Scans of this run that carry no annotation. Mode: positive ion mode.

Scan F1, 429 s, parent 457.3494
96.090 10
135.119 13
156.094 10
197.134 14
306.157 11
313.279 13
326.208 12
423.282 11
441.324 12
457.351 100

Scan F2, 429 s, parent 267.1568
93.067 18
189.128 13
193.120 11
198.066 14
207.217 12
211.114 12
228.146 17
249.148 15
251.172 11
267.157 100

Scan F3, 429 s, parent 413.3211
99.078 14
159.114 13
176.110 15
230.162 14
340.243 21
395.371 17
397.294 32
411.302 23
411.352 14
413.324 100

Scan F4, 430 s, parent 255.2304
81.073 26
111.085 37
125.099 33
139.111 29
163.138 27
172.139 30
173.078 31
219.213 66
237.225 100
238.225 28

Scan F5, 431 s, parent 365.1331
93.065 26
121.115 30
151.089 28
201.998 37
227.172 24
229.161 25
345.265 31
347.303 29
349.195 28
365.138 100

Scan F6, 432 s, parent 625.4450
89.059 20
207.125 19
281.187 20
371.218 24
419.325 31
437.308 29
437.344 63
494.300 19
607.428 28
625.447 100

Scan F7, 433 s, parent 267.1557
105.075 24
147.120 16
151.115 17
167.104 18
191.110 12
192.997 18
223.155 19
231.911 12
249.144 14
267.158 100

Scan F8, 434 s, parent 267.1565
93.078 12
102.947 11
116.967 10
155.100 10
165.133 10
165.997 13
208.215 16
249.150 9
265.140 15
267.154 100

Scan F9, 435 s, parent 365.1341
131.084 29
143.071 25
175.133 22
184.062 30
192.940 31
217.110 26
233.169 26
344.698 29
347.330 35
365.137 100

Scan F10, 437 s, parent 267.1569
109.102 15
166.986 11
187.016 12
228.235 10
231.027 12
240.216 15
244.036 14
249.134 16
251.162 17
267.156 100

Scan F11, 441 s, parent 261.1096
100.080 15
135.049 20
137.101 18
184.098 22
242.043 12
243.123 12
246.029 13
261.110 100

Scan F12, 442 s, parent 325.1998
95.087 24
133.101 19
180.093 18
198.994 19
199.107 17
238.090 18
243.853 19
245.198 19
260.025 19
325.197 100

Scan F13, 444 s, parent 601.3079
293.076 7
315.095 21
316.101 7
397.176 6
471.212 6
499.237 7
501.260 13
527.246 10
545.246 7
601.314 100

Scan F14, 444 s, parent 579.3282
180.990 30
188.994 29
198.998 27
216.991 26
235.004 44
237.054 33
262.996 100
449.199 36
577.413 31
579.325 50

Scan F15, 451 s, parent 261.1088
143.101 10
189.982 7
193.119 6
207.141 12
209.158 6
223.101 13
227.159 8
231.950 9
261.109 100

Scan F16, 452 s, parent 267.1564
115.058 23
155.065 15
158.980 10
185.869 18
226.257 23
249.130 14
251.206 7
267.155 100

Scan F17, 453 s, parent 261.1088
101.060 10
203.086 11
210.882 11
243.144 8
261.111 100

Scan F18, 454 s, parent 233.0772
192.094 16
217.148 21
233.077 100

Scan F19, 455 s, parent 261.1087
161.135 9
190.865 11
191.140 12
193.120 12
199.136 11
209.133 14
213.947 11
227.155 6
245.042 14
261.110 100

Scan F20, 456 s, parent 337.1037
97.100 9
151.147 9
223.131 8
241.254 6
290.870 8
319.185 8
319.249 8
321.302 9
335.170 8
337.106 100

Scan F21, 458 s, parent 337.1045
80.949 12
85.100 13
114.090 13
176.104 12
219.128 15
244.145 11
287.062 17
319.281 11
321.320 12
337.103 100

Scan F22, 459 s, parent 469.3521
95.046 19
95.083 24
109.062 26
127.113 21
213.111 26
327.255 21
351.311 19
467.343 19
467.535 24
469.353 100

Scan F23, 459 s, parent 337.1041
181.161 6
203.044 7
241.220 12
288.136 7
335.156 7
335.214 7
335.258 9
337.105 100

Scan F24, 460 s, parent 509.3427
133.101 15
167.112 16
214.063 16
227.184 17
261.112 15
367.091 16
413.224 22
427.342 16
507.314 15
509.344 100

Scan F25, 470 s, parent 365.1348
135.028 15
173.120 18
231.069 20
275.053 15
286.023 21
297.146 20
301.052 21
320.157 18
334.685 26
365.138 100

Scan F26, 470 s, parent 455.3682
97.109 15
125.078 14
151.071 15
179.068 15
233.199 15
254.172 14
368.304 14
396.328 13
418.336 20
455.367 100

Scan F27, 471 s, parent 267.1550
187.109 100
238.168 86
242.794 16
249.128 54
249.194 65
265.141 89

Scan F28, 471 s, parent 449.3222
109.098 7
141.127 8
155.184 8
188.189 12
229.007 8
235.052 8
243.176 8
327.821 8
413.362 7
449.322 100

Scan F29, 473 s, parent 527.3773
113.059 26
209.087 30
215.185 30
227.127 100
265.248 29
339.281 26
449.341 28
450.331 28
467.351 49
524.352 35

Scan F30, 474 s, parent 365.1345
139.989 19
171.976 27
221.226 27
247.205 25
251.191 16
257.160 18
310.202 20
347.314 17
363.187 17
365.137 100

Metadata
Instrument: maXis
Run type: blank
Method: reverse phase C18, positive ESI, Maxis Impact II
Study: Lululemon clothes study
Accession: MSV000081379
